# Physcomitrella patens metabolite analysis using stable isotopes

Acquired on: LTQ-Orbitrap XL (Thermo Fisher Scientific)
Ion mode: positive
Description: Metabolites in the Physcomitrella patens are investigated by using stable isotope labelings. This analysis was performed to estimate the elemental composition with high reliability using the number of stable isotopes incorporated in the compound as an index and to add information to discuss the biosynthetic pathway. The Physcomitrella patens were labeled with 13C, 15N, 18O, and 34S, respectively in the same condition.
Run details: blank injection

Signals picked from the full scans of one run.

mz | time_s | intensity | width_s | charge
334.258 | 1842 | 4.3e3 | 56 | -
416.228 | 1842 | 4.0e3 | 174 | -
802.439 | 1844 | 2.8e4 | 10 | -
451.260 | 1844 | 1.9e4 | 10 | -
534.291 | 1844 | 7.8e3 | 19 | -
102.128 | 1844 | 6.0e3 | 17 | -
322.258 | 1844 | 5.7e3 | 19 | -
578.353 | 1844 | 5.3e3 | 73 | -
478.264 | 1844 | 5.2e3 | 58 | -
550.114 | 1844 | 5.1e3 | 10 | -
450.288 | 1844 | 5.1e3 | 66 | -
328.211 | 1844 | 4.8e3 | 71 | -
284.185 | 1844 | 4.8e3 | 41 | -
496.311 | 1844 | 4.7e3 | 120 | -
786.252 | 1844 | 4.5e3 | 324 | -
934.290 | 1844 | 4.3e3 | 73 | -
422.329 | 1844 | 3.9e3 | 61 | -
343.206 | 1847 | 2.9e4 | 10 | -
127.099 | 1847 | 2.1e4 | 7 | -
370.225 | 1847 | 1.9e4 | 12 | -
237.150 | 1847 | 1.6e4 | 10 | -
434.293 | 1847 | 1.6e4 | 220 | -
223.059 | 1847 | 1.3e4 | 27 | -
306.191 | 1847 | 1.2e4 | 63 | -
586.332 | 1847 | 9.3e3 | 10 | -
195.084 | 1847 | 8.4e3 | 41 | -
190.995 | 1847 | 6.6e3 | 114 | -
552.110 | 1847 | 6.3e3 | 10 | -
524.342 | 1847 | 4.3e3 | 103 | -
430.243 | 1847 | 4.2e3 | 407 | -
464.249 | 1847 | 4.1e3 | 24 | -
348.274 | 1847 | 3.9e3 | 66 | -
289.164 | 1849 | 1.1e4 | 10 | -
223.054 | 1849 | 4.6e3 | 37 | -
520.275 | 1852 | 4.7e3 | 46 | -
276.180 | 1852 | 4.3e3 | 19 | -
340.999 | 1852 | 3.9e3 | 27 | -
195.091 | 1854 | 9.5e3 | 19 | -
300.253 | 1854 | 9.3e3 | 17 | -
432.277 | 1854 | 4.6e3 | 138 | -
280.211 | 1854 | 4.6e3 | 39 | -
300.217 | 1856 | 7.4e3 | 49 | -
336.238 | 1861 | 1.2e4 | 135 | -
198.162 | 1861 | 5.4e3 | 190 | -
426.269 | 1861 | 4.6e3 | 122 | -
377.236 | 1861 | 3.8e3 | 49 | -
390.248 | 1864 | 2.3e4 | 73 | 1
334.222 | 1866 | 2.8e4 | 64 | -
460.254 | 1869 | 4.4e3 | 429 | -
404.228 | 1874 | 6.6e3 | 253 | -
368.264 | 1874 | 3.9e3 | 41 | -
223.059 | 1876 | 6.9e3 | 12 | -
862.268 | 1876 | 4.4e3 | 138 | -
239.983 | 1876 | 3.9e3 | 257 | -
109.022 | 1876 | 3.9e3 | 113 | -
215.175 | 1878 | 6.0e3 | 10 | -
230.984 | 1878 | 5.6e3 | 90 | -
217.956 | 1878 | 4.9e3 | 90 | -
314.211 | 1881 | 1.8e4 | 10 | -
223.072 | 1881 | 5.9e3 | 90 | -
191.953 | 1881 | 5.5e3 | 61 | -
250.050 | 1881 | 5.0e3 | 49 | -
250.990 | 1881 | 4.3e3 | 110 | -
233.979 | 1881 | 4.0e3 | 104 | -
286.165 | 1883 | 4.7e3 | 12 | -
211.133 | 1883 | 4.3e3 | 136 | -
149.045 | 1886 | 2.6e4 | 15 | -
209.048 | 1886 | 1.8e4 | 17 | -
302.020 | 1886 | 1.5e4 | 17 | -
224.185 | 1886 | 1.4e4 | 76 | -
266.232 | 1886 | 1.4e4 | 178 | -
306.999 | 1886 | 1.4e4 | 22 | -
402.248 | 1886 | 1.1e4 | 409 | 1
332.119 | 1886 | 9.4e3 | 198 | -
190.071 | 1886 | 7.6e3 | 17 | -
358.222 | 1886 | 6.2e3 | 152 | -
252.046 | 1886 | 6.1e3 | 17 | -
335.225 | 1886 | 5.0e3 | 44 | -
234.977 | 1886 | 3.9e3 | 20 | -
490.264 | 1888 | 8.0e3 | 27 | -
265.972 | 1888 | 5.9e3 | 15 | -
382.243 | 1888 | 4.5e3 | 108 | -
289.248 | 1893 | 3.4e4 | 12 | -
226.180 | 1893 | 1.5e4 | 12 | -
290.247 | 1900 | 2.9e4 | 10 | -
223.072 | 1900 | 4.8e3 | 95 | -
286.201 | 1905 | 1.0e4 | 37 | -
110.522 | 1908 | 5.1e3 | 78 | -
906.259 | 1908 | 4.9e3 | 185 | -
302.232 | 1910 | 1.1e4 | 17 | -
267.195 | 1910 | 4.0e3 | 127 | -
394.243 | 1913 | 5.7e3 | 204 | -
442.337 | 1918 | 1.8e4 | 30 | 1
534.291 | 1918 | 6.6e3 | 25 | -
187.959 | 1918 | 4.5e3 | 56 | -
350.269 | 1920 | 1.6e4 | 10 | -
195.084 | 1920 | 1.2e4 | 10 | -
368.264 | 1920 | 1.1e4 | 15 | -
340.233 | 1920 | 5.3e3 | 10 | -
207.029 | 1920 | 4.9e3 | 94 | -
182.982 | 1920 | 4.5e3 | 69 | -
255.159 | 1923 | 4.9e3 | 407 | -
224.011 | 1923 | 4.1e3 | 71 | -
376.269 | 1925 | 1.1e4 | 72 | -
223.069 | 1925 | 6.1e3 | 57 | -
360.150 | 1925 | 5.9e3 | 210 | -
292.263 | 1927 | 1.6e4 | 10 | -
195.092 | 1927 | 4.5e3 | 22 | -
102.034 | 1927 | 4.5e3 | 99 | -
241.143 | 1927 | 3.9e3 | 49 | -
354.248 | 1932 | 5.1e3 | 40 | -
450.269 | 1937 | 1.5e4 | 12 | -
415.232 | 1937 | 9.9e3 | 15 | -
550.285 | 1937 | 6.2e3 | 17 | -
372.238 | 1937 | 5.2e3 | 472 | -
223.058 | 1937 | 4.5e3 | 59 | -
533.259 | 1940 | 7.5e3 | 12 | -
195.083 | 1942 | 5.8e3 | 57 | -
204.967 | 1942 | 4.8e3 | 131 | -
405.267 | 1945 | 5.3e3 | 40 | -
378.212 | 1945 | 4.0e3 | 84 | -
334.274 | 1950 | 2.0e4 | 7 | -
404.264 | 1952 | 2.7e4 | 330 | -
110.522 | 1952 | 5.2e3 | 47 | -
156.966 | 1955 | 4.8e3 | 213 | -
344.243 | 1962 | 1.2e4 | 47 | -
205.107 | 1965 | 7.2e3 | 241 | -
195.090 | 1967 | 8.0e3 | 52 | -
214.180 | 1967 | 7.5e3 | 22 | -
195.084 | 1967 | 5.5e3 | 17 | -
269.174 | 1967 | 4.2e3 | 183 | -
259.238 | 1970 | 4.9e3 | 20 | -
178.035 | 1972 | 4.9e3 | 193 | -
394.280 | 1972 | 4.2e3 | 308 | -
353.214 | 1977 | 5.4e3 | 55 | -
371.224 | 1977 | 4.0e3 | 92 | -
288.217 | 1982 | 1.5e4 | 32 | -
243.159 | 1982 | 4.7e3 | 25 | -
513.353 | 1985 | 9.2e3 | 10 | -
139.988 | 1987 | 4.5e3 | 333 | -
258.206 | 1990 | 1.3e4 | 22 | -
406.138 | 1990 | 1.1e4 | 665 | -
834.237 | 1990 | 5.1e3 | 183 | -
267.159 | 1990 | 5.1e3 | 35 | -
332.279 | 1990 | 5.0e3 | 221 | -
320.243 | 1990 | 4.3e3 | 37 | -
415.017 | 1990 | 4.3e3 | 223 | -
532.348 | 1990 | 3.9e3 | 121 | -
409.031 | 1992 | 1.1e4 | 295 | -
380.077 | 1992 | 5.4e3 | 274 | -
213.148 | 1992 | 5.0e3 | 50 | -
347.315 | 1992 | 4.1e3 | 152 | -
178.009 | 1994 | 3.9e3 | 60 | -
445.317 | 1997 | 1.9e4 | 10 | -
123.080 | 1997 | 4.2e3 | 395 | -
368.264 | 1999 | 2.1e4 | 30 | 1
396.295 | 1999 | 1.1e4 | 27 | -
446.119 | 1999 | 3.9e3 | 60 | -
351.237 | 2002 | 6.8e3 | 22 | -
336.274 | 2002 | 4.0e3 | 12 | -
235.190 | 2002 | 4.0e3 | 10 | -
239.164 | 2007 | 4.7e3 | 138 | -
402.321 | 2007 | 4.2e3 | 30 | -
392.264 | 2009 | 2.8e4 | 67 | 1
190.995 | 2009 | 6.7e3 | 30 | -
280.129 | 2009 | 4.5e3 | 57 | -
434.310 | 2009 | 4.2e3 | 190 | -
280.248 | 2009 | 3.9e3 | 17 | -
431.384 | 2012 | 9.9e3 | 259 | -
466.264 | 2012 | 3.9e3 | 35 | -
435.168 | 2014 | 6.7e3 | 368 | -
463.309 | 2014 | 4.6e3 | 224 | -
360.311 | 2017 | 1.0e4 | 386 | -
416.264 | 2017 | 8.7e3 | 196 | -
444.300 | 2017 | 6.2e3 | 89 | -
372.241 | 2017 | 5.8e3 | 45 | -
661.437 | 2017 | 5.5e3 | 33 | -
472.330 | 2017 | 4.9e3 | 112 | -
102.128 | 2017 | 4.4e3 | 107 | -
292.284 | 2017 | 4.0e3 | 28 | -
388.233 | 2019 | 9.4e3 | 468 | -
286.958 | 2019 | 6.9e3 | 13 | -
504.280 | 2019 | 4.8e3 | 255 | -
436.254 | 2022 | 9.3e3 | 77 | -
284.961 | 2022 | 7.1e3 | 13 | -
450.160 | 2022 | 4.7e3 | 52 | -
219.174 | 2022 | 4.1e3 | 10 | -
445.317 | 2024 | 1.0e4 | 10 | -
392.373 | 2024 | 7.5e3 | 124 | -
303.180 | 2024 | 4.9e3 | 10 | -
378.212 | 2024 | 3.8e3 | 126 | -
288.253 | 2032 | 2.6e4 | 10 | -
195.084 | 2032 | 6.0e3 | 45 | -
110.522 | 2032 | 5.0e3 | 139 | -
382.243 | 2034 | 4.2e3 | 104 | -
281.123 | 2034 | 4.1e3 | 104 | -
378.248 | 2039 | 8.4e3 | 472 | -
350.217 | 2042 | 2.8e4 | 35 | 1
545.379 | 2042 | 2.3e4 | 10 | -
289.201 | 2042 | 6.1e3 | 10 | -
334.258 | 2042 | 5.4e3 | 12 | -
308.243 | 2042 | 5.1e3 | 37 | -
424.254 | 2044 | 1.3e4 | 72 | -
332.243 | 2044 | 1.2e4 | 219 | -
350.253 | 2044 | 5.9e3 | 583 | -
300.079 | 2044 | 5.0e3 | 236 | -
195.083 | 2044 | 5.0e3 | 77 | -
195.092 | 2044 | 4.9e3 | 70 | -
390.212 | 2044 | 4.8e3 | 92 | -
339.235 | 2044 | 4.5e3 | 248 | -
314.232 | 2044 | 4.4e3 | 273 | -
187.959 | 2044 | 4.2e3 | 77 | -
548.306 | 2047 | 4.8e3 | 139 | -
328.211 | 2049 | 6.8e3 | 45 | -
498.290 | 2049 | 3.9e3 | 94 | -
434.238 | 2052 | 5.0e3 | 461 | -
532.351 | 2052 | 3.9e3 | 40 | -
388.269 | 2054 | 1.9e4 | 136 | 1
402.285 | 2059 | 1.2e4 | 20 | -
474.269 | 2059 | 7.9e3 | 77 | -
488.321 | 2059 | 6.0e3 | 164 | -
346.258 | 2062 | 1.4e4 | 57 | -
500.379 | 2062 | 1.3e4 | 27 | -
112.018 | 2062 | 7.2e3 | 211 | -
301.201 | 2062 | 4.2e3 | 22 | -
578.391 | 2062 | 4.1e3 | 45 | -
490.265 | 2062 | 3.9e3 | 42 | -
380.228 | 2064 | 6.3e3 | 195 | -
198.158 | 2064 | 5.7e3 | 70 | -
299.079 | 2067 | 2.5e4 | 384 | -
448.233 | 2067 | 1.0e4 | 10 | -
352.251 | 2069 | 1.3e4 | 12 | -
414.010 | 2069 | 4.3e3 | 193 | -
280.129 | 2072 | 4.3e3 | 40 | -
409.262 | 2074 | 5.8e3 | 187 | -
300.253 | 2077 | 1.5e4 | 15 | -
198.159 | 2077 | 6.0e3 | 20 | -
190.995 | 2077 | 5.3e3 | 30 | -
255.195 | 2077 | 5.1e3 | 20 | -
219.174 | 2077 | 4.9e3 | 12 | -
281.051 | 2079 | 1.3e4 | 390 | -
316.093 | 2081 | 1.5e4 | 336 | -
444.259 | 2081 | 4.9e3 | 545 | -
532.353 | 2084 | 4.8e3 | 57 | -
365.236 | 2084 | 3.9e3 | 99 | -
271.190 | 2086 | 5.1e3 | 42 | -
373.098 | 2086 | 4.6e3 | 199 | -
336.274 | 2086 | 4.1e3 | 20 | -
408.259 | 2089 | 2.7e4 | 192 | -
316.248 | 2089 | 1.8e4 | 40 | 1
260.222 | 2089 | 9.6e3 | 12 | -
442.292 | 2089 | 7.0e3 | 240 | -
375.256 | 2089 | 3.9e3 | 89 | -
518.296 | 2091 | 9.9e3 | 67 | -
361.277 | 2091 | 4.5e3 | 325 | -
155.106 | 2091 | 4.3e3 | 79 | -
606.348 | 2091 | 4.1e3 | 126 | -
311.221 | 2091 | 4.1e3 | 136 | -
214.253 | 2094 | 2.6e4 | 12 | -
532.354 | 2096 | 5.2e3 | 52 | -
362.253 | 2099 | 2.2e4 | 15 | -
299.185 | 2099 | 1.3e4 | 10 | -
371.115 | 2099 | 8.8e3 | 10 | -
562.322 | 2099 | 5.9e3 | 71 | -
299.061 | 2099 | 5.4e3 | 501 | -
209.048 | 2104 | 1.0e4 | 12 | -
302.020 | 2104 | 5.2e3 | 67 | -
815.214 | 2104 | 4.6e3 | 96 | -
279.232 | 2104 | 3.9e3 | 25 | -
408.295 | 2104 | 3.8e3 | 69 | -
295.227 | 2106 | 1.1e4 | 208 | -
330.227 | 2109 | 1.8e4 | 52 | -
418.280 | 2111 | 1.1e4 | 160 | 1
428.337 | 2111 | 4.1e3 | 99 | -
187.959 | 2114 | 3.8e3 | 57 | -
205.143 | 2119 | 5.0e3 | 17 | -
253.216 | 2119 | 4.1e3 | 94 | -
310.016 | 2121 | 4.4e3 | 129 | -
629.194 | 2121 | 4.1e3 | 57 | -
464.136 | 2121 | 3.9e3 | 27 | -
223.058 | 2123 | 6.6e3 | 34 | -
195.084 | 2123 | 4.5e3 | 32 | -
286.237 | 2123 | 4.0e3 | 169 | -
512.272 | 2126 | 4.5e3 | 84 | -
281.123 | 2128 | 4.7e3 | 160 | -
444.294 | 2131 | 5.6e3 | 169 | -
317.089 | 2133 | 9.2e3 | 278 | -
211.169 | 2133 | 4.0e3 | 25 | -
387.180 | 2136 | 1.8e4 | 12 | -
404.207 | 2136 | 1.2e4 | 10 | -
280.129 | 2136 | 5.5e3 | 89 | -
702.213 | 2136 | 4.1e3 | 52 | -
149.045 | 2138 | 1.0e4 | 74 | -
154.159 | 2141 | 3.9e3 | 122 | -
318.300 | 2146 | 1.3e4 | 15 | -
144.138 | 2146 | 7.0e3 | 40 | -
300.253 | 2146 | 7.0e3 | 18 | -
100.112 | 2146 | 4.6e3 | 15 | -
358.249 | 2146 | 4.2e3 | 184 | -
434.170 | 2148 | 3.0e4 | 615 | -
592.333 | 2148 | 5.7e3 | 81 | -
436.166 | 2148 | 5.5e3 | 217 | -
372.274 | 2151 | 1.4e4 | 173 | -
370.259 | 2151 | 4.5e3 | 392 | -
354.932 | 2151 | 4.2e3 | 325 | -
419.302 | 2151 | 4.2e3 | 212 | -
364.269 | 2151 | 4.0e3 | 81 | -
465.289 | 2153 | 4.6e3 | 202 | -
328.915 | 2156 | 4.9e3 | 481 | -
293.211 | 2156 | 4.8e3 | 28 | -
338.269 | 2158 | 1.4e4 | 15 | -
511.184 | 2161 | 4.1e3 | 53 | -
563.420 | 2161 | 4.0e3 | 25 | -
426.306 | 2163 | 1.2e4 | 25 | -
454.337 | 2163 | 7.9e3 | 25 | -
304.248 | 2163 | 5.9e3 | 30 | -
384.311 | 2163 | 4.8e3 | 35 | -
460.327 | 2163 | 4.2e3 | 108 | -
418.298 | 2166 | 2.1e4 | 206 | -
448.233 | 2166 | 1.0e4 | 15 | -
386.254 | 2166 | 6.7e3 | 419 | -
272.222 | 2166 | 5.9e3 | 17 | -
1127.980 | 2166 | 5.4e3 | 108 | -
895.697 | 2166 | 4.2e3 | 68 | -
102.128 | 2168 | 1.2e4 | 96 | -
868.686 | 2168 | 8.3e3 | 76 | -
198.157 | 2168 | 5.8e3 | 97 | -
510.168 | 2168 | 4.9e3 | 221 | -
492.390 | 2168 | 4.7e3 | 66 | -
776.619 | 2168 | 4.3e3 | 66 | -
512.307 | 2168 | 4.0e3 | 33 | -
334.258 | 2168 | 4.0e3 | 53 | -
440.285 | 2168 | 4.0e3 | 124 | -
420.314 | 2171 | 2.7e4 | 224 | -
287.889 | 2171 | 9.3e3 | 400 | -
563.411 | 2171 | 7.9e3 | 65 | -
488.325 | 2171 | 7.1e3 | 28 | -
534.292 | 2171 | 7.0e3 | 72 | -
472.291 | 2171 | 4.3e3 | 306 | -
418.316 | 2171 | 4.0e3 | 115 | -
451.260 | 2173 | 9.6e3 | 63 | -
263.175 | 2173 | 5.5e3 | 68 | -
421.262 | 2173 | 4.9e3 | 35 | -
344.279 | 2173 | 4.8e3 | 45 | -
400.269 | 2173 | 4.6e3 | 192 | -
554.354 | 2173 | 4.5e3 | 20 | -
417.271 | 2173 | 4.0e3 | 20 | -
186.981 | 2173 | 4.0e3 | 201 | -
474.342 | 2173 | 3.9e3 | 75 | -
815.684 | 2176 | 9.6e3 | 76 | -
552.111 | 2176 | 5.9e3 | 53 | -
489.370 | 2176 | 4.3e3 | 18 | -
195.091 | 2176 | 3.9e3 | 38 | -
422.239 | 2176 | 3.9e3 | 51 | -
517.388 | 2178 | 1.4e4 | 40 | 1
370.226 | 2178 | 1.2e4 | 70 | -
452.286 | 2178 | 4.3e3 | 48 | -
651.425 | 2178 | 4.1e3 | 25 | -
336.311 | 2181 | 1.3e4 | 46 | -
302.233 | 2181 | 7.7e3 | 20 | -
445.303 | 2181 | 5.7e3 | 40 | -
437.403 | 2181 | 5.4e3 | 66 | -
458.275 | 2181 | 5.1e3 | 639 | -
597.411 | 2181 | 4.3e3 | 33 | -
416.268 | 2183 | 1.8e4 | 43 | -
516.357 | 2183 | 1.7e4 | 74 | 1
406.280 | 2183 | 1.3e4 | 462 | -
705.464 | 2183 | 1.3e4 | 38 | -
399.241 | 2183 | 5.0e3 | 43 | -
1151.974 | 2186 | 8.2e3 | 71 | -
279.093 | 2186 | 6.3e3 | 18 | -
488.285 | 2186 | 6.2e3 | 141 | -
319.284 | 2186 | 5.4e3 | 40 | -
559.314 | 2186 | 4.8e3 | 68 | -
840.602 | 2186 | 4.6e3 | 66 | -
382.243 | 2186 | 4.3e3 | 105 | -
652.390 | 2186 | 3.9e3 | 90 | -
195.085 | 2186 | 3.8e3 | 36 | -
444.300 | 2188 | 3.0e4 | 40 | -
436.400 | 2188 | 1.7e4 | 77 | -
678.445 | 2188 | 8.5e3 | 45 | -
236.184 | 2188 | 7.2e3 | 48 | -
550.114 | 2188 | 4.5e3 | 73 | -
478.279 | 2191 | 6.3e3 | 73 | -
280.129 | 2191 | 4.2e3 | 36 | -
373.241 | 2191 | 3.9e3 | 31 | -
324.265 | 2193 | 2.0e4 | 13 | -
279.207 | 2193 | 1.9e4 | 13 | -
396.275 | 2193 | 1.2e4 | 15 | -
255.159 | 2193 | 1.1e4 | 15 | -
129.097 | 2193 | 7.6e3 | 66 | -
272.186 | 2193 | 6.3e3 | 10 | -
237.185 | 2193 | 4.8e3 | 33 | -
480.254 | 2193 | 4.3e3 | 51 | -
286.238 | 2193 | 4.0e3 | 15 | -
578.390 | 2196 | 6.3e3 | 43 | -
368.228 | 2196 | 4.2e3 | 231 | -
343.207 | 2199 | 2.2e4 | 70 | -
1125.974 | 2199 | 1.6e4 | 83 | -
406.335 | 2199 | 1.4e4 | 80 | -
